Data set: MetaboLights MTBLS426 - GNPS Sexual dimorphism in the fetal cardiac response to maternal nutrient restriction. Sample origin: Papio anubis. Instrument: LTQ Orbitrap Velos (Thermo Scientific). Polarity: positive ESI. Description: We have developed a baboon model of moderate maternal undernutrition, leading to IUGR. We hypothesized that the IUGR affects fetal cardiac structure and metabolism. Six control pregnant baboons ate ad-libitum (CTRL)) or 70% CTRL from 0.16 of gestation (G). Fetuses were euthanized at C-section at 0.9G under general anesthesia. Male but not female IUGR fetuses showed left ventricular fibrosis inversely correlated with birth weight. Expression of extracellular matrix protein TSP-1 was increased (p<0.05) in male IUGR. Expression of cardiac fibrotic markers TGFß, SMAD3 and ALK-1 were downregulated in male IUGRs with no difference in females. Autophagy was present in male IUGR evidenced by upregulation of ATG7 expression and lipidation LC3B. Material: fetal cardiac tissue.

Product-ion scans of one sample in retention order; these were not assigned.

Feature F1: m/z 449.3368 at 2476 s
abundant (>25%)	432.518 391.478 389.460 440.886 325.336 417.510 405.490
less abundant (5-25%)	430.838 409.754 393.261 331.323 129.008 291.303 347.688 346.283 151.191 341.786 404.427 278.339 223.166 239.229 375.404 281.305 295.353 139.015 323.305 123.082 377.065

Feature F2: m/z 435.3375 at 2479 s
abundant (>25%)	417.421 323.114 141.105 294.338
less abundant (5-25%)	127.096 375.296 290.137 277.213 418.360 85.067 291.294 276.287 275.247 128.090 399.449 305.133 295.239 143.117 142.118 308.376 429.379 379.222 321.254 391.442 355.370 99.098 336.297 289.083

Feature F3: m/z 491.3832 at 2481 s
abundant (>25%)	473.478 431.479 483.009 435.319 474.574
less abundant (5-25%)	461.666 459.460 451.472 235.125 380.846 391.261 448.250 361.398 455.337 433.887 407.086 456.520 319.291 329.370 471.133
low abundance (<5%)	478.968 357.231 447.189 377.442 413.741 427.401 365.435 179.093

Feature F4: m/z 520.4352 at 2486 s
abundant (>25%)	503.423 502.662
less abundant (5-25%)	460.310 414.484 435.197 462.305 485.559 384.109 405.321 506.520 488.219 335.279 282.103
low abundance (<5%)	464.329

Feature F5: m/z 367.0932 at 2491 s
abundant (>25%)	308.894 349.198 307.198
less abundant (5-25%)	331.412 340.184 311.368 349.974 122.981 325.349 332.266 179.148 251.117 201.112 293.161 151.120 255.252 265.204
low abundance (<5%)	197.172 323.228 191.136 159.028 209.011 313.194 77.104 137.097 290.292 205.185

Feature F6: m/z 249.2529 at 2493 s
abundant (>25%)	132.032 118.030 231.249
less abundant (5-25%)	161.158 175.125 232.043
low abundance (<5%)	221.098

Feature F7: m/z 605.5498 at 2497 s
abundant (>25%)	265.304 587.585 588.492
less abundant (5-25%)	549.471 545.421 247.074 589.654 490.238 321.395 547.345 556.541 558.199 517.439 580.488 313.827 411.254 266.241 440.352 260.285 583.405 137.010 569.188 445.661 531.709 552.571 505.440 513.670 461.486

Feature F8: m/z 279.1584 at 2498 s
abundant (>25%)	149.023 212.945

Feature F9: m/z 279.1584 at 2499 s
abundant (>25%)	205.077 167.117 149.004
less abundant (5-25%)	219.144 233.211 220.966

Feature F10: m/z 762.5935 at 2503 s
abundant (>25%)	184.007 577.636 185.072
less abundant (5-25%)	745.737 744.740 186.047 639.079
low abundance (<5%)	544.879 719.637 578.309

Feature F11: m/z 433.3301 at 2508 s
abundant (>25%)	289.102 141.049 275.043 127.011 85.061 307.206 293.130
less abundant (5-25%)	99.068 148.943

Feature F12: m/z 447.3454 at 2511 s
abundant (>25%)	289.152 141.081 307.082
less abundant (5-25%)	429.392 99.055 431.296 85.017 430.505 167.007 386.996
low abundance (<5%)	148.980 385.098

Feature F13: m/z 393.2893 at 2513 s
abundant (>25%)	375.388 149.007
less abundant (5-25%)	280.114 154.924 281.203 150.066 151.091 365.310 333.272 357.268 113.151 263.208 384.411 331.353 365.970 179.187 361.426 319.265 199.187 321.289
low abundance (<5%)	217.121 348.928 167.079 169.079 195.067 343.242

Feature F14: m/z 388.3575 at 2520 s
abundant (>25%)	371.410 370.412
less abundant (5-25%)	346.291 303.351 372.239 169.143
low abundance (<5%)	273.006 111.147 180.060 384.406 267.272 261.281 350.095 314.662

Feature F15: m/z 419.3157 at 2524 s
abundant (>25%)	275.183 127.102 149.057 401.441 293.213 261.130
less abundant (5-25%)	359.153 289.207 113.154 85.076 265.318 375.174 331.380 71.089 355.435 402.481 376.430 403.285 332.318 233.205 397.691
low abundance (<5%)	322.233 255.122 249.220

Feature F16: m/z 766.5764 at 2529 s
abundant (>25%)	184.018 707.625 666.809 695.961 628.735
less abundant (5-25%)	625.650 749.624 533.771 517.833 601.708 639.632 706.705 734.176 526.505 659.194 675.730 574.932 375.835 675.013 583.684
low abundance (<5%)	426.430 708.793

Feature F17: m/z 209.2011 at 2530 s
abundant (>25%)	191.228 168.048 167.139 149.146
less abundant (5-25%)	163.141 139.058 177.101 135.148 149.952 182.223 108.119 107.096

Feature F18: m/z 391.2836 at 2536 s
abundant (>25%)	148.985 279.133
less abundant (5-25%)	113.042 166.993 261.094 71.075

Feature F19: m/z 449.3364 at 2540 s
abundant (>25%)	431.448 403.453
less abundant (5-25%)	395.653 389.308 390.255 432.466 290.199 390.993 142.145 125.098 401.154 348.305 150.943 231.150 393.341 259.190 367.179 223.266 325.272 239.236 417.400 245.249 284.215 412.170 421.433 392.664 414.271 363.848

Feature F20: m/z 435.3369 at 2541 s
abundant (>25%)	417.494 277.159 141.094 276.267 127.125 291.230 290.209 128.055 323.083 84.978 142.126 295.238 375.228 289.152 275.144 99.017
less abundant (5-25%)	321.108 143.140 309.301 129.015 86.103 125.073 288.138 308.169 149.004 294.248 192.923 149.965

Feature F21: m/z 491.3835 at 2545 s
abundant (>25%)	473.577 483.022 417.695 474.579
less abundant (5-25%)	446.459 455.355 345.391 375.461 371.356 181.182 464.104 433.274 403.347 478.445 445.695 419.210 406.052 213.112 179.171
low abundance (<5%)	435.446 191.129 247.264 309.366

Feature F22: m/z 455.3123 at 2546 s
abundant (>25%)	329.234 437.404 315.245 446.811
less abundant (5-25%)	395.373 123.017 419.313 330.381 163.091 175.042 424.230 364.855 185.160 277.001 367.337 356.388 195.115 209.142 307.212 341.410 333.196 228.151
low abundance (<5%)	368.252 237.203 412.290 410.413 382.226 425.329

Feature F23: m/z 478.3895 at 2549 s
abundant (>25%)	433.434
less abundant (5-25%)	460.500 461.534

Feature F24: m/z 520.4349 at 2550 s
abundant (>25%)	503.499 502.660 184.069
less abundant (5-25%)	462.484 270.173 441.345 460.417 376.382 461.286 347.344 436.422 484.469 433.400 410.429 475.494 476.330 379.418 179.030
low abundance (<5%)	314.270 377.257 226.267 136.167

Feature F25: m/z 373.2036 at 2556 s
abundant (>25%)	357.182 355.320 291.253 313.324 356.348 283.307
less abundant (5-25%)	311.377 364.933 259.215 253.232 284.978 161.116 345.149 177.189 301.375 174.112 331.255 292.162 284.325 191.150 315.272 346.911 217.229 155.158 129.049 194.981
low abundance (<5%)	299.193 243.293

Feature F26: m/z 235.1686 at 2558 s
abundant (>25%)	118.095 217.157 193.031
less abundant (5-25%)	175.025 177.121 132.116 147.037 109.089 148.962 165.122 214.974

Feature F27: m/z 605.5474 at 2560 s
abundant (>25%)	587.585 265.316 588.637
less abundant (5-25%)	267.327 547.881 321.387 310.859 597.258 521.462 546.725 165.168 516.331 545.434 414.877 450.506 557.516 151.113 561.602 544.510 563.607 445.350 177.221 460.792 569.916 419.259 540.731 443.250 111.127

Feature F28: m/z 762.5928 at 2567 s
abundant (>25%)	183.999 577.605
less abundant (5-25%)	745.415 186.063 185.027 719.789
low abundance (<5%)	720.838 621.668

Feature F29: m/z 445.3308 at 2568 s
abundant (>25%)	429.156 307.208 139.156 427.314
less abundant (5-25%)	289.202 140.984 437.041 305.274 428.456 83.059 148.958 85.068 167.173 287.165 387.284
low abundance (<5%)	430.172 385.070

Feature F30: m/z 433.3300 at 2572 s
abundant (>25%)	275.125 289.101 141.061 127.051 85.035 307.210 293.165
less abundant (5-25%)	99.045 148.942
low abundance (<5%)	273.956

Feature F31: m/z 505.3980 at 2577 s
abundant (>25%)	487.384 488.387 445.129 446.800 489.334 479.046
less abundant (5-25%)	469.305 421.093 414.253 385.212 449.342 463.364 297.213 429.281 341.241 470.531 338.252 333.335 477.478 243.068 276.177 371.248 497.468 213.104 398.366 235.287 460.251 400.408

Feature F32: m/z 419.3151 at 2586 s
abundant (>25%)	275.180 148.990 127.028
less abundant (5-25%)	293.255 85.114 402.190 261.174 335.109 377.650 279.188 141.077 334.123 257.306 113.063 315.763
low abundance (<5%)	345.322 221.195

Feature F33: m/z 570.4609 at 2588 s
abundant (>25%)	369.440 368.382 553.477
less abundant (5-25%)	552.296 395.320 371.353 561.731
low abundance (<5%)	312.377 503.529 512.711

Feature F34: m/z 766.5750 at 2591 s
abundant (>25%)	183.984 707.608
less abundant (5-25%)	625.655 733.897 628.845 526.416 668.625 666.909 696.133 735.176
low abundance (<5%)	574.634 517.525 748.832

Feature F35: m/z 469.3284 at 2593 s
abundant (>25%)	329.231 451.458 409.209
less abundant (5-25%)	461.131 411.378 424.855 427.484 434.045 335.289 267.287 330.248 367.179 213.259 355.335 385.108 198.130 171.079 353.347 172.059 239.948 386.423 437.234 182.071 410.019 342.322 321.351 343.095
low abundance (<5%)	225.126

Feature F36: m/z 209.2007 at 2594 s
abundant (>25%)	191.145
less abundant (5-25%)	167.087 168.095 151.095 149.092
low abundance (<5%)	138.955 85.095 141.081

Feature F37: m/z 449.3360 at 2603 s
abundant (>25%)	431.508 309.349
less abundant (5-25%)	389.652 142.184 433.248 141.094 308.280 290.070 406.133 265.174 383.234 419.455 85.109 413.440 291.257 263.245 407.260 337.244 361.431 430.509 373.432 429.497 175.163 220.963
low abundance (<5%)	86.089 367.232 133.015 181.016

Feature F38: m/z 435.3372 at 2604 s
abundant (>25%)	417.317 291.364 277.264 142.152 127.137 418.421 290.219 276.208
less abundant (5-25%)	323.159 289.335 369.413 275.267 375.205 309.290 86.119 141.135 376.421 239.209 129.168 149.077 321.038 360.936 133.113 155.024 193.098 294.234 391.466 429.721

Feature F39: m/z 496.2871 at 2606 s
abundant (>25%)	440.342 479.421 478.534
less abundant (5-25%)	435.676 384.384 441.282 488.066 408.481 464.451 415.269 445.287
low abundance (<5%)	407.447 357.236 243.277

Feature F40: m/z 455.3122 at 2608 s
abundant (>25%)	437.340 438.381 315.333 325.753
less abundant (5-25%)	329.383 381.216 283.255 349.152 410.848 399.202 397.374 337.125 409.401 341.380 441.489 367.356 414.117 255.152 334.161
low abundance (<5%)	165.030 413.070

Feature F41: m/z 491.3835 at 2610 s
abundant (>25%)	473.560
less abundant (5-25%)	474.516 446.358 455.402 447.466 407.145 270.276 476.181 482.873 432.693 431.321 393.447 360.370 453.849 460.926 385.221 271.160 177.037 224.007 375.861 339.324
low abundance (<5%)	361.426 472.447 410.184 291.337 274.087 299.236

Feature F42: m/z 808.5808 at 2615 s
abundant (>25%)	749.633 623.568 184.079
less abundant (5-25%)	625.651 750.662 748.610 790.537
low abundance (<5%)	791.569 710.738

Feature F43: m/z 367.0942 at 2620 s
abundant (>25%)	349.363 309.152 340.164
less abundant (5-25%)	323.291 293.286 335.316 313.282 149.116 311.209 350.435 237.221 321.263 287.193 234.267 175.168
low abundance (<5%)	148.178 233.145 243.198

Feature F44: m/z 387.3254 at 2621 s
abundant (>25%)	267.215
less abundant (5-25%)	105.057 97.083 249.279 95.030 137.045
low abundance (<5%)	151.099 313.237

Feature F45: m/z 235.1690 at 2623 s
abundant (>25%)	118.047 217.219
less abundant (5-25%)	151.041 177.017 189.231 191.094
low abundance (<5%)	95.028

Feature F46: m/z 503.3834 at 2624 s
abundant (>25%)	486.440 485.354
less abundant (5-25%)	357.321 419.970 472.796 123.021 399.470 443.432 281.070 481.970 459.427 445.466 481.095 495.516 409.471 447.443 461.406 404.995 469.709 439.520 255.284 365.865 302.238 362.429 355.172 501.507
low abundance (<5%)	263.288

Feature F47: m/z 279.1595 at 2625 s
abundant (>25%)	149.023 170.022
less abundant (5-25%)	125.095 193.139 225.116 136.056 250.016 232.790 125.853 209.008 188.820 220.005

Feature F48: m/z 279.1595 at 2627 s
abundant (>25%)	205.015 148.951 261.195
less abundant (5-25%)	167.084

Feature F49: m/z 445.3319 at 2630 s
abundant (>25%)	429.111 139.029 307.183 289.102 287.022 141.111
less abundant (5-25%)	305.188 85.038 428.436 437.111 436.203 149.042 399.366 99.122 401.464 413.169
low abundance (<5%)	388.351 403.451

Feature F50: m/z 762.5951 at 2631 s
abundant (>25%)	183.982 577.657
less abundant (5-25%)	184.990 745.713 186.087 744.851 402.441 704.875
low abundance (<5%)	718.074 691.545 703.164

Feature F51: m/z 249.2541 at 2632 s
abundant (>25%)	132.063 118.130
less abundant (5-25%)	176.190 133.178 161.181 231.284 221.220 207.216 124.142
low abundance (<5%)	232.125
